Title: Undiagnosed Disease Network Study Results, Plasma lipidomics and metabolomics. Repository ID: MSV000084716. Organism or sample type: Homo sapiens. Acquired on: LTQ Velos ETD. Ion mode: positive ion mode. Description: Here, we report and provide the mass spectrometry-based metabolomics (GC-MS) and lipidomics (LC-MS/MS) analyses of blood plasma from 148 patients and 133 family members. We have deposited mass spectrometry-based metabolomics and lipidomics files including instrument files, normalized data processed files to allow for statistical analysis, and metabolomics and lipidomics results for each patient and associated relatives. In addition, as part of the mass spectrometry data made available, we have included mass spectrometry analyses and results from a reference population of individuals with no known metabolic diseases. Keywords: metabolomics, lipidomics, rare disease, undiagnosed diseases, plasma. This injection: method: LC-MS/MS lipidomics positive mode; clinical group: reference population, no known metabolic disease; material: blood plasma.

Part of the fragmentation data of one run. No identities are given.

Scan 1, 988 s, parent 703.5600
[184.0549 100; 185.0266 26; 186.0502 9; 684.5470 5; 685.5580 13]

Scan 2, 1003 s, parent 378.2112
[85.0705 8; 99.0464 58; 101.0826 33; 109.1319 9; 113.0543 55; 115.0697 53; 125.0990 9; 127.1692 7; 131.0222 9; 137.1163 15; 139.1060 11; 141.0237 28; 142.1781 8; 156.9969 36; 181.2256 7; 195.2478 7; 220.1601 6; 231.0945 8; 248.1581 47; 300.2679 13; 301.3022 13; 318.3078 29; 320.1249 10; 334.1547 8; 336.3743 8; 343.0457 23; 360.3126 100; 361.2603 85]

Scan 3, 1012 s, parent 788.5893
[133.0859 5; 184.0730 100; 262.2526 21; 450.2876 4; 494.2514 3; 502.3342 4]

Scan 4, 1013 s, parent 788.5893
[184.1013 4; 608.6258 4; 730.5876 100; 770.7969 5; 771.7188 8; 788.5898 13]

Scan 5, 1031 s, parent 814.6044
[146.9816 35; 184.0732 27; 513.2345 3; 609.4871 19; 631.4683 100; 755.4597 16]

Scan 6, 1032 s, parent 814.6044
[629.6163 5; 631.5878 10; 754.7656 4; 755.6079 100; 756.6586 92; 782.6467 8]

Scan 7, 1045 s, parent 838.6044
[106.8457 5; 132.0778 5; 142.0166 6; 146.9836 8; 147.0074 7; 184.0729 100; 231.9098 7; 279.7899 6; 361.0603 5; 423.3093 7; 502.3307 16; 524.3115 14; 525.4406 6; 526.0241 6; 559.7642 6; 573.4915 8; 580.7923 6; 587.9423 6; 605.7125 6; 653.5370 12; 719.4485 7; 797.4947 7]

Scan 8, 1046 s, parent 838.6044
[184.1306 3; 476.3931 6; 478.2985 3; 502.3156 10; 524.3080 10; 584.3417 3; 653.5704 100; 708.5203 3; 778.5919 31; 779.5703 16; 780.6116 50; 802.6524 4; 806.6043 11; 808.8021 3; 820.7097 6; 829.3053 3]

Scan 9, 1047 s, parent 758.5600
[184.0515 100; 185.0249 22; 186.0477 7]

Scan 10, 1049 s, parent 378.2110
[97.1129 19; 101.1100 28; 111.0573 26; 113.1068 31; 115.0151 43; 117.0462 9; 123.1521 24; 125.1086 18; 137.0834 9; 141.0992 33; 155.1717 11; 157.0373 28; 159.1505 11; 191.1032 8; 231.1324 9; 248.2124 29; 278.1559 9; 280.3050 9; 290.2591 10; 311.0885 10; 318.1888 26; 320.2316 12; 333.2816 9; 343.1160 25; 359.3591 18; 360.2296 100; 361.1632 92; 368.7776 13]

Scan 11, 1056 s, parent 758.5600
[184.0873 100; 185.0694 21; 186.0713 4]

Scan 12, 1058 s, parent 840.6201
[500.4291 4; 502.3479 9; 657.5352 5; 780.6746 7; 781.6017 23; 782.6486 100; 804.7434 4; 822.6011 7; 823.6341 3]

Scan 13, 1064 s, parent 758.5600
[184.0688 100; 185.0617 25; 186.0796 8]

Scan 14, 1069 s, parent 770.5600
[184.0530 100; 185.0197 27; 186.0513 9; 646.5366 10; 710.5966 4; 711.6298 4; 752.6006 4; 770.5501 10]

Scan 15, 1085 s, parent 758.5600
[184.0353 100; 185.0202 24; 186.0393 9; 758.5599 7]

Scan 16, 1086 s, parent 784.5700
[184.0174 100; 184.9879 16]

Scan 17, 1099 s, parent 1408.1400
[703.6543 89; 704.5735 100; 705.5323 21; 717.5994 4; 718.6095 4; 886.6782 63; 887.6575 85; 888.6129 20]

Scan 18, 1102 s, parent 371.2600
[162.9466 3; 184.0730 3; 239.1417 6; 240.0307 6; 252.1492 3; 264.2681 7; 362.2588 100; 362.7603 41; 371.2641 65]

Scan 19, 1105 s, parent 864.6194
[732.6766 5; 733.6292 25; 806.6290 100; 846.6061 11]

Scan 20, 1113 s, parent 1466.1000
[732.6686 65; 733.6348 100; 734.5984 46; 746.6492 9; 747.6582 16; 748.6506 8; 916.7192 6; 917.6991 4; 1407.1766 4]

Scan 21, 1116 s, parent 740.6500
[184.0858 100; 185.0650 25; 186.1307 8; 599.5651 10; 710.8645 9; 722.7031 14]

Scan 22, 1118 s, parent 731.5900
[184.0730 100; 185.0766 25; 186.0774 10]

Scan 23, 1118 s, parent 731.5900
[184.0899 100; 185.1228 16; 186.1040 6; 713.5845 12]

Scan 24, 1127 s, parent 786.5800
[124.9995 4; 184.0731 100; 185.0767 41; 186.0775 42; 187.0808 9; 645.4843 6]

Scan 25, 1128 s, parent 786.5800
[184.0573 100; 185.0628 43; 186.0410 40; 187.1198 9; 645.5637 19; 743.5824 26]

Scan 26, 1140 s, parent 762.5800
[124.9996 4; 184.0730 100; 185.0766 44; 186.0774 46; 187.0807 12]

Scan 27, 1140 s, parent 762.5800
[184.0589 100; 185.0606 54; 186.0787 53; 187.0850 13]

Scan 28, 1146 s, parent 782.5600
[184.0726 63; 598.7383 7; 599.6474 18; 722.7352 29; 723.5812 100; 724.4131 5]

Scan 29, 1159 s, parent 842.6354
[118.0978 3; 123.9132 3; 146.9816 35; 167.2074 3; 174.9985 3; 184.0731 39; 192.0907 4; 200.0382 4; 285.0897 4; 293.0635 4; 327.0007 3; 356.7238 3; 630.0507 3; 637.5195 16; 652.5536 3; 659.5010 100; 737.4236 3; 783.4852 12; 790.0560 4]

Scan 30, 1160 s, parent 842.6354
[659.5582 12; 783.5651 100; 784.6750 55; 810.8793 5; 842.6249 7]

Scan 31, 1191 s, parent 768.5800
[184.0779 100; 185.0464 21; 186.0250 6; 526.3476 3; 527.3528 7; 528.3470 3; 585.5624 3; 627.6010 4; 709.5237 16]

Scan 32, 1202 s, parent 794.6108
[184.0971 68; 611.6005 15; 734.9644 6; 735.6252 100]

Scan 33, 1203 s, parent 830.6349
[146.9816 13; 184.0734 10; 646.5495 14; 647.4348 4; 647.5579 100; 771.5509 25]

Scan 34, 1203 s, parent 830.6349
[647.6386 6; 770.7155 10; 771.6776 100; 772.7072 17; 794.7010 4]

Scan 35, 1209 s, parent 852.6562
[256.0693 5; 283.3420 12; 464.3823 10; 465.2485 6; 478.3906 5; 490.4282 21; 551.4877 7; 581.2717 4; 669.5962 10; 670.5230 5; 725.0054 5; 734.5537 11; 735.6589 45; 758.6199 6; 784.0619 8; 792.5742 13; 793.5032 69; 794.7215 100; 807.6083 6; 817.0533 7; 817.7575 9; 820.3193 6; 822.3123 12; 823.0918 16; 832.8249 12; 833.5940 12; 834.9293 17; 844.1212 5]

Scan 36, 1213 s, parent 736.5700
[124.9996 4; 184.0731 100; 185.0766 25; 186.0773 10]

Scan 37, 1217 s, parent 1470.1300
[734.6741 71; 735.6554 100; 736.6276 48; 748.6210 10; 749.6456 16; 750.6184 8; 918.7520 7; 919.6968 4; 1411.1014 5; 1470.1509 8]

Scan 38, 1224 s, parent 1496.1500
[734.5851 63; 735.6196 91; 736.6042 38; 748.6097 8; 749.6035 11; 750.7300 8; 760.6611 65; 761.6475 100; 762.6336 53; 774.6562 9; 775.6500 17; 776.7048 8; 918.6953 5; 943.6613 3; 944.6588 6; 945.8009 5; 1436.1489 4; 1437.1348 8; 1496.1670 15]

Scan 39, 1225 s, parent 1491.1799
[731.6176 52; 745.6672 4; 760.6135 73; 774.6263 10; 943.0874 8; 943.7114 100]

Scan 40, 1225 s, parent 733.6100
[184.0878 100; 185.0333 36; 186.0977 14; 715.7795 18]

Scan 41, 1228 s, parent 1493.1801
[731.6976 34; 732.6816 51; 733.7657 24; 746.8011 4; 760.6603 38; 761.7095 69; 762.6681 33; 774.6481 6; 775.6368 10; 776.6975 7; 943.1312 10; 943.7659 32; 944.7374 100; 945.7236 68]

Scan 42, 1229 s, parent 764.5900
[124.9997 3; 184.0732 100; 185.0768 46; 186.0775 46; 187.0809 11]

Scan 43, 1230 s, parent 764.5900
[184.0814 100; 185.0514 54; 186.0464 52; 187.0695 11; 637.0691 4]

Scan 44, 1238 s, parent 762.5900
[184.1039 100; 185.0755 28; 186.0516 10]

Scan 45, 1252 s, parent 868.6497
[266.1233 4; 502.3010 58; 506.4498 28; 584.3557 18; 588.3937 4; 603.6083 4; 808.5772 76; 809.7222 22; 810.5871 100]

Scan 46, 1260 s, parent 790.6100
[124.9996 3; 184.0731 100; 185.0768 42; 186.0775 40; 187.0808 8]

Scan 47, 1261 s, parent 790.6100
[184.0852 100; 185.0497 41; 186.1007 40; 187.0740 10]

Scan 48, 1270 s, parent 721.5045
[184.1304 100; 185.1371 24; 186.1107 10; 329.1358 5; 575.6252 5; 663.8349 5; 685.6902 3; 702.6828 4; 703.6862 4]

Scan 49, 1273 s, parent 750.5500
[184.0668 100; 185.0554 20; 186.0565 3; 625.5423 23; 626.5475 26]

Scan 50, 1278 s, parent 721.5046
[184.0730 100; 185.0767 27; 186.0773 14]

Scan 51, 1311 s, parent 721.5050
[184.0351 100; 185.1149 10; 283.2354 4; 533.5587 3; 575.5927 7; 591.2986 4; 597.5837 18; 661.4316 9; 663.4563 7; 702.5934 4; 703.5300 15; 704.5115 5]
